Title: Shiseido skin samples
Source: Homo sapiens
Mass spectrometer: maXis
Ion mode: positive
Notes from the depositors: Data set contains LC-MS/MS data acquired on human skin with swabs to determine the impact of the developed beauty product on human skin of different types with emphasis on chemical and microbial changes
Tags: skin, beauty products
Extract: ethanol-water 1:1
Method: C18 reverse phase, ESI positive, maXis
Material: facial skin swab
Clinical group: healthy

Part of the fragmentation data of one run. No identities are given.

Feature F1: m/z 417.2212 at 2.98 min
strong (>30%): 305.158 173.078 217.106 261.133 391.197 349.184 109.028
medium (5-30%): 177.109 218.107 262.133

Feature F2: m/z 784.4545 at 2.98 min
strong (>30%): 784.453 435.222 479.250 391.197 153.055 523.270
medium (5-30%): 347.170 436.231 735.397 524.279

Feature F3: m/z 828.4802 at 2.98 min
strong (>30%): 828.478 479.244
medium (5-30%): 523.276 435.227 779.426 567.297 611.336 303.142 524.280 825.976

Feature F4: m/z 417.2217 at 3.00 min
strong (>30%): 305.155 217.105 261.132 89.060 349.182 173.080
medium (5-30%): 393.210 251.122 317.163 239.145

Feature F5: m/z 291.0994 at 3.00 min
strong (>30%): 291.101
medium (5-30%): 282.095 137.065 240.108 163.079 158.996 123.118 196.982 274.905 289.128

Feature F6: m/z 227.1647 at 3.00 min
strong (>30%): 209.152 191.143 151.118 169.119 209.070 165.090 119.086 155.068
medium (5-30%): 152.120 137.096

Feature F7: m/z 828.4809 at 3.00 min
strong (>30%): 828.487
medium (5-30%): 611.327 391.195 347.172 825.968 89.063 779.427 568.306 435.222 479.240

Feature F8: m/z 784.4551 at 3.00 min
strong (>30%): 784.451 523.280 479.248
medium (5-30%): 567.307 348.180 735.406 599.321 289.168 480.244 391.205

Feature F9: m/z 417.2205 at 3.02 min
strong (>30%): 217.107 261.131 349.183 305.156 347.163 173.076 153.053 241.103 393.201 239.151

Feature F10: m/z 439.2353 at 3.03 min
strong (>30%): 173.080 217.104 261.129 109.028 153.054 305.155 393.210
medium (5-30%): 435.228 239.152 391.196

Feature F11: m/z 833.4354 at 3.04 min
strong (>30%): 833.434
weak (<5%): 577.224 555.697 359.136 612.005 481.252 422.121 574.212 249.033 425.201

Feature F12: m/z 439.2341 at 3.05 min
strong (>30%): 305.155 349.181 217.106 261.133 153.053 393.206 437.238 173.079 239.151 435.223

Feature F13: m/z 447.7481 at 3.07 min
strong (>30%): 349.184 261.131 305.156 217.106 87.044 195.127 133.086 391.193 277.097 339.176

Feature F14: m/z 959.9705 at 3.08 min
strong (>30%): 381.194 603.214 614.268 250.065 638.305 865.268 603.692 804.443 957.406 940.981

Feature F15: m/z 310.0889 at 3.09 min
strong (>30%): 291.102 167.068 310.088 263.108 219.099 163.031 236.065
medium (5-30%): 234.067 301.086 293.154

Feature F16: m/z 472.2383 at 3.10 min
strong (>30%): 472.240
medium (5-30%): 469.233 217.108 469.727 305.153 393.206 261.129 349.189 445.240
weak (<5%): 470.235

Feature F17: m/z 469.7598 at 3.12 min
strong (>30%): 261.132 277.093 393.211 305.158 239.147 133.085 303.136 195.122 435.217 391.188

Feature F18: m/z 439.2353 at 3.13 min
strong (>30%): 405.192 167.071 173.083 349.181 387.189 217.105 251.142 227.089 219.103
medium (5-30%): 321.145

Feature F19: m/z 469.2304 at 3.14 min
strong (>30%): 469.231
medium (5-30%): 217.103 261.124 283.171 173.079 349.185 445.232 277.094 89.059 339.167

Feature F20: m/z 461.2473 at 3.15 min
strong (>30%): 261.130 217.105 305.154 349.187 437.246 173.079
medium (5-30%): 195.123 125.055 185.115 133.088

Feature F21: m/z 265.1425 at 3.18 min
strong (>30%): 265.142
medium (5-30%): 210.099 249.142 93.073 209.120 249.117 109.031 237.082 234.075 219.938

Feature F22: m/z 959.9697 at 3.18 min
strong (>30%): 959.960 391.199 329.159 704.342 109.029 605.170
medium (5-30%): 495.090 517.211 194.089 177.100

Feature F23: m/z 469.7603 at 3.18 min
strong (>30%): 89.059 391.193 109.030 197.084 373.188 375.066 341.996 429.346 467.256 133.085

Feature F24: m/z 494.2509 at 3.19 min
strong (>30%): 494.251
medium (5-30%): 349.182 305.160 261.132 491.244 217.104 491.738 239.149 435.228 492.249

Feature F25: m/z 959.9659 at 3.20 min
strong (>30%): 175.039 922.040 830.111 268.063 689.871 151.039 722.209 923.029 515.221 275.046

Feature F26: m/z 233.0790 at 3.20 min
strong (>30%): 233.079
medium (5-30%): 184.055 215.018 153.015 213.925 152.983 151.108 167.079 157.045 177.053

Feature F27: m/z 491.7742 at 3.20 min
strong (>30%): 306.160 393.215 350.193 261.129 195.121 217.101 384.233 325.191 339.669 233.089

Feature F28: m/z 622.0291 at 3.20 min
strong (>30%): 622.026
medium (5-30%): 330.195 558.010 620.320 137.062 605.371 606.356 147.101 540.005 437.078

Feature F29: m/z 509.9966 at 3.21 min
strong (>30%): 507.503 507.997 498.496 404.491 500.491 467.246 507.694 491.219
medium (5-30%): 492.867 317.156

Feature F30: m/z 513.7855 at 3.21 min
strong (>30%): 285.136 232.101 133.090 233.082 364.094 382.408 405.211 497.246 511.244 177.111

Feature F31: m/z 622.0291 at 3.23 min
strong (>30%): 622.027
medium (5-30%): 269.933 185.006 614.515 475.995 107.050 99.044 399.360 241.096 396.189

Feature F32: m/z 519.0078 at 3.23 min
strong (>30%): 516.265 507.501 516.763
medium (5-30%): 498.485 517.262 507.997 509.999 517.165 153.060 177.120

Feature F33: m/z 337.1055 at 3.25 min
strong (>30%): 335.141 289.095 326.125 239.052 152.079 335.174 205.132 309.150 145.083 317.076

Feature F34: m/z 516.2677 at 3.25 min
strong (>30%): 507.490 512.288 437.223 89.080 168.081 507.995 365.100 509.333 233.086 293.172

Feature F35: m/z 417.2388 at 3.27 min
strong (>30%): 233.079 133.085 89.059 234.078
medium (5-30%): 215.027 283.174 406.753 151.034 222.085 221.143

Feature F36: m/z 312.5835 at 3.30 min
strong (>30%): 181.047 285.065 295.052 301.079 215.026 279.140 241.072 267.052 220.182
medium (5-30%): 259.043

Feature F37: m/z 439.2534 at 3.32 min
strong (>30%): 89.058 133.086 177.111 151.041 249.105 401.104
medium (5-30%): 437.254 221.155 108.074 333.091

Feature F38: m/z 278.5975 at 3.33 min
strong (>30%): 267.089 186.066
medium (5-30%): 195.067 177.010 223.074 158.032 157.055 195.094 237.078 266.996

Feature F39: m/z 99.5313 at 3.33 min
strong (>30%): 97.028 99.530 79.549
medium (5-30%): 79.016

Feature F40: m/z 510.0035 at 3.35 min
strong (>30%): 507.498 181.048 498.500
medium (5-30%): 507.258 362.683 320.824 493.078 456.815 463.972 489.233

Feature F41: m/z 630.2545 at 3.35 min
strong (>30%): 181.050 630.248 268.088 269.083
medium (5-30%): 137.059 330.174 124.041 534.037 556.928 286.092

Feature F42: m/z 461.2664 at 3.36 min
strong (>30%): 133.086 177.112 89.061
medium (5-30%): 188.105 283.176 221.138 461.268 327.200 117.089 254.141

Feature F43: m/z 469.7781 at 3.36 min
strong (>30%): 177.115 133.087 461.269 188.102 89.060 461.770 166.094 467.265 189.043 468.270

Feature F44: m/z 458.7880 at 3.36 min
strong (>30%): 133.086 89.061
medium (5-30%): 177.112 107.074 450.275 188.102 265.195 338.374 327.197 212.137

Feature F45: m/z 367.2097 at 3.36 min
strong (>30%): 367.210 251.124
medium (5-30%): 309.165 292.169 365.132 293.133 265.140 300.906 313.976 300.885

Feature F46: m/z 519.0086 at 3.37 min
strong (>30%): 507.507 498.495 442.732 404.983 343.030 405.134 285.957 181.042 250.154 459.987

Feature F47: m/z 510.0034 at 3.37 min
strong (>30%): 507.505 181.052
medium (5-30%): 498.480 264.873 288.923 453.953 350.974 340.889 228.912 294.112

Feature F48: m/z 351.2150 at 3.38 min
strong (>30%): 351.215
weak (<5%): 235.093 333.193 335.023 120.085 207.131 221.119 181.119 239.118 327.092

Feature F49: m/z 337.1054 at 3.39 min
strong (>30%): 337.102 335.188
medium (5-30%): 279.116 196.086 285.132 249.901 169.125 297.093 233.075 275.901

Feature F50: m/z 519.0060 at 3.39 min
strong (>30%): 507.500 498.486 395.479 480.485
medium (5-30%): 343.158 212.924 377.961 262.122 129.057 328.152

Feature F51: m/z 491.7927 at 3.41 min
strong (>30%): 177.114 133.086 483.272 483.780 232.127 89.060 479.263 221.141
medium (5-30%): 309.191 419.218

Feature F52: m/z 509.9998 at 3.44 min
strong (>30%): 507.496 133.085 177.110 498.494 494.804 89.062 102.068 502.815
medium (5-30%): 327.211 491.259

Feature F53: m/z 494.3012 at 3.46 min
strong (>30%): 133.085 89.061 283.179
medium (5-30%): 102.067 303.207 177.117 259.075 265.161 195.119 239.148

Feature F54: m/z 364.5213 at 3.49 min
strong (>30%): 199.778 183.079 233.074 109.022 307.184 251.076 351.188 133.088 240.115 303.166

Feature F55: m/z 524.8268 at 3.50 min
strong (>30%): 133.087 177.111 89.059 523.278 221.141 319.375 228.084 243.149
medium (5-30%): 305.161 112.074

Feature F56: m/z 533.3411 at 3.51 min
strong (>30%): 133.087 527.310 277.096 177.110 417.016
medium (5-30%): 507.512 232.132 233.077 356.915 345.861

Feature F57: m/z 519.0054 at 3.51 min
strong (>30%): 507.507 177.111 498.493 133.089 498.530 386.470 264.988 439.229 517.008 170.975

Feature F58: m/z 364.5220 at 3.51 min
strong (>30%): 133.084 177.111 175.102 283.176
medium (5-30%): 166.090 327.208 121.099 362.203 146.096 189.046

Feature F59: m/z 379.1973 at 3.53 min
strong (>30%): 379.196
medium (5-30%): 357.120 189.040 219.113 207.051 233.079 287.030 218.095 166.092 190.094

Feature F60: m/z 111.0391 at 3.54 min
strong (>30%): 90.526 99.531
medium (5-30%): 107.514 108.535 98.511 88.748 88.055

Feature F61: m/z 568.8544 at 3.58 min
strong (>30%): 89.059 133.086 177.113
medium (5-30%): 232.131 131.071 327.207 276.158 90.062 283.178 210.113

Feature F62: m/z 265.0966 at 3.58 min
strong (>30%): 265.095
medium (5-30%): 247.087 255.117 148.046 229.071 263.126 185.089 187.103 175.107 211.069

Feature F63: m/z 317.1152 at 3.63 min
strong (>30%): 317.113
medium (5-30%): 267.039 247.068 279.939 243.007 272.922 95.084 158.992 205.936 174.142

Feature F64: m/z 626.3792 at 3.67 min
strong (>30%): 133.086 177.111 89.060
medium (5-30%): 327.199 117.093 221.141 283.176 265.166 371.231 397.247

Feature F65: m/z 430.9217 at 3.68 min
strong (>30%): 133.085 177.113 89.060
medium (5-30%): 221.139 283.175 146.092 117.091 155.100 168.107 178.115

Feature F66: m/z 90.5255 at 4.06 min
strong (>30%): 88.022
medium (5-30%): 88.704

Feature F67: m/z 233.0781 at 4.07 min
strong (>30%): 233.080
medium (5-30%): 142.044 187.049 145.102 159.102 190.932 204.944 187.110 216.944 214.114

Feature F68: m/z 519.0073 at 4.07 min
strong (>30%): 507.501 221.140 133.087 498.484 283.176 516.512
medium (5-30%): 482.835 376.094 235.052 371.225

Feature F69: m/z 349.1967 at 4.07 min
strong (>30%): 349.199
medium (5-30%): 347.184 125.062 289.143 276.202 339.386 236.857 209.081 148.123 237.095

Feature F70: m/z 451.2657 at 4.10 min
strong (>30%): 451.270
medium (5-30%): 449.250 249.118 309.169 363.212 335.185 397.848 165.049 331.979 394.227

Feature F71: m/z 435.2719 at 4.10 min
strong (>30%): 435.270
medium (5-30%): 433.260 352.784 166.056 391.253 433.220 221.120 157.078 175.031 219.121

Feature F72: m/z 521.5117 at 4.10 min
strong (>30%): 507.496 519.337 498.493 518.289
medium (5-30%): 261.107 175.077 164.074 292.908 434.197 265.107

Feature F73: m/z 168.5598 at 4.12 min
strong (>30%): 105.032 157.052
medium (5-30%): 106.033 130.998 151.094 110.974 166.029

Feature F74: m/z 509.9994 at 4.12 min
strong (>30%): 507.498 498.488
medium (5-30%): 480.489 177.114 508.012 451.487 312.966 442.257 151.101 450.306

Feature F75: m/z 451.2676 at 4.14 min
strong (>30%): 451.270 449.245
medium (5-30%): 251.129 393.230 449.208 174.029 101.062 252.125 161.051 309.162

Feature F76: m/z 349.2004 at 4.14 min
strong (>30%): 349.196
medium (5-30%): 347.179 326.660 315.154 317.183 153.094 296.268 273.143 205.000 319.218

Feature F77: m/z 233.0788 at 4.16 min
strong (>30%): 233.079
medium (5-30%): 194.114 179.086 229.087 136.010
weak (<5%): 209.085

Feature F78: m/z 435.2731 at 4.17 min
strong (>30%): 435.270 433.261 417.259
medium (5-30%): 409.190 228.027 433.221 177.134 368.869 433.313 403.221

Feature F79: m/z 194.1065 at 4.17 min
strong (>30%): 176.980 149.129
medium (5-30%): 140.963 177.051 177.135 175.001 135.043 158.966 172.121 133.096

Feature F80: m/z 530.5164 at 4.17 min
strong (>30%): 133.083 173.101 358.037 235.153 147.101 511.072 485.294 352.060 473.139 527.260

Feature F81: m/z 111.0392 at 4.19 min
strong (>30%): 97.029 100.031 87.006
medium (5-30%): 94.010

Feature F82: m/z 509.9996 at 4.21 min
strong (>30%): 498.498 507.501 507.999
medium (5-30%): 498.952 483.960 185.126 274.899 507.263 497.712 240.136

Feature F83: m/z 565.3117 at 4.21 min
strong (>30%): 563.350 449.219 556.061 147.104 362.847 562.294 410.126 421.255 283.187 522.786

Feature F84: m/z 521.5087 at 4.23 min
strong (>30%): 519.314 508.518 226.909 251.085
medium (5-30%): 124.082 507.509 464.803 133.087 247.925 510.236

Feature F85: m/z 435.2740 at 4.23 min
strong (>30%): 435.273
medium (5-30%): 377.231 318.876 253.863 202.101 124.011 368.271 433.741 233.150 386.875

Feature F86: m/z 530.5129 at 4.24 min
strong (>30%): 507.512 238.106 507.494 189.129 229.157 392.271 336.827 123.122 241.068 520.039

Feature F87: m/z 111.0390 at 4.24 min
strong (>30%): 88.024 99.013 91.028 79.019
medium (5-30%): 109.036 97.029 92.987 100.087

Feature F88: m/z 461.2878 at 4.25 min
strong (>30%): 166.089 385.194 305.100 459.270 227.125 193.133 251.073 117.074 331.154 287.059

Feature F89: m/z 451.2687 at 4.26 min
strong (>30%): 451.264 449.263 333.176
medium (5-30%): 177.113 147.104 435.280 163.070 309.928 299.841 205.158

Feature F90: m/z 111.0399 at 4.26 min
strong (>30%): 105.015 102.990 79.019 88.021

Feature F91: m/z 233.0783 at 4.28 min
strong (>30%): 233.079
medium (5-30%): 171.074 213.040 121.098 215.105 201.057 179.943 207.055
weak (<5%): 188.033 195.084

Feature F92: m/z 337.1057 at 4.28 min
strong (>30%): 337.104
medium (5-30%): 223.093 335.214 283.166 258.898 295.905 277.172 157.157 198.043 226.116

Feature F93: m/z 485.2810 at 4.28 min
strong (>30%): 485.283 103.075 133.087 483.257
medium (5-30%): 147.099 290.171 410.852 134.093 313.134 189.109

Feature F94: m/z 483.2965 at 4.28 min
strong (>30%): 103.079 428.847 321.131 133.091 481.251 413.265 373.217 173.104 179.116 471.141

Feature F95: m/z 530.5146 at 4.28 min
strong (>30%): 507.488 520.002 433.110 511.299 263.122 89.060 378.115 399.121 339.930 447.303

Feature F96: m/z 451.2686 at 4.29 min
strong (>30%): 451.264 449.241
medium (5-30%): 261.153 245.136 309.166 157.152 415.234 282.100 89.062 136.075

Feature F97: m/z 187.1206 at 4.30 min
strong (>30%): 187.121 184.072
medium (5-30%): 163.948 132.889 152.945 169.122 171.946

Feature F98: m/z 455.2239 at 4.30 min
strong (>30%): 453.286 455.219 103.080 285.844 222.933 173.100 344.886 111.083 156.078 238.152

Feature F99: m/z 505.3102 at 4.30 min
strong (>30%): 147.102 177.110 103.086 208.113 163.044 499.706 313.670 183.100 249.149 265.094

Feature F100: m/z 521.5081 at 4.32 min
strong (>30%): 507.493
medium (5-30%): 103.073 498.493 498.994 177.112 443.682 519.333 499.040 205.121 480.451

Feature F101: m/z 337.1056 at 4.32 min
strong (>30%): 337.102
medium (5-30%): 183.103 267.150 295.940 323.056 335.219 290.927 329.157 320.999 308.853

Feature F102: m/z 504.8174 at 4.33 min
strong (>30%): 103.077 503.290 487.826 221.143 198.150 137.063 486.855 407.104 395.482 199.148

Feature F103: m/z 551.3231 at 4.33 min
strong (>30%): 551.321
medium (5-30%): 549.308 548.315 526.987 548.848 549.360 165.085 191.137 349.161 85.064

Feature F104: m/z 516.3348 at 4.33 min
strong (>30%): 514.799 433.940 507.503 147.098 103.074 239.136 507.991 117.092 195.117 427.876

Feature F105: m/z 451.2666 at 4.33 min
strong (>30%): 451.266 449.253 449.304
medium (5-30%): 159.085 324.143 294.174 245.119 423.852 393.216 87.065

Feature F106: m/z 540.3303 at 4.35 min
strong (>30%): 507.493 537.824 253.160 161.120 229.927 340.061 247.086 133.089 312.225 342.132

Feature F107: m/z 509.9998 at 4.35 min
strong (>30%): 507.496 498.491 117.095 89.059 391.251 507.299
medium (5-30%): 508.028 482.204 101.059 257.879

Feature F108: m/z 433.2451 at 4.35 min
strong (>30%): 415.230 227.128 330.158 126.104 416.244 245.139 431.206 395.653 397.222 234.118

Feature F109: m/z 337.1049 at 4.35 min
strong (>30%): 337.106
medium (5-30%): 277.108 321.182 262.924 120.077 169.065 335.175 319.138 293.088 212.026

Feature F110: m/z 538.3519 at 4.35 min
strong (>30%): 103.075 535.324 536.320 536.288 444.443
medium (5-30%): 177.113 133.085 249.168 175.108 489.278

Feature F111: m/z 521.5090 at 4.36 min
strong (>30%): 507.498 519.331
medium (5-30%): 516.510 498.493 508.006 498.600 519.973 519.248 103.075 215.146

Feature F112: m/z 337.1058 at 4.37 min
strong (>30%): 337.104 335.181
medium (5-30%): 335.223 207.132 284.028 277.914 239.934 151.095 299.908 321.079

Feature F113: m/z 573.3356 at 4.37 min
strong (>30%): 573.332
medium (5-30%): 571.310 103.073 177.114 147.101 283.170 549.670 570.821 506.248 504.794

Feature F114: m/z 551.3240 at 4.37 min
strong (>30%): 551.323 549.351 548.820 549.294
medium (5-30%): 265.152 354.376 536.946 354.898 371.221 222.080

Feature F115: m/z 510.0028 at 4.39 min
strong (>30%): 507.495 499.006 350.972
medium (5-30%): 498.491 331.048 359.218 442.480 454.932 250.944 220.083

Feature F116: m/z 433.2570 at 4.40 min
strong (>30%): 433.259
medium (5-30%): 417.262 293.138 401.219 337.876 223.883 318.177 250.156 147.102 253.169

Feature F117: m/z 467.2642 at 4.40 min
strong (>30%): 465.256 239.095 305.156 460.172 123.121 221.044 206.047 425.751 173.048 260.081

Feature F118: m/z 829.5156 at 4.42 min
strong (>30%): 829.511
medium (5-30%): 827.964 650.382 827.495 319.086 790.532 825.554 689.081 612.951 790.182
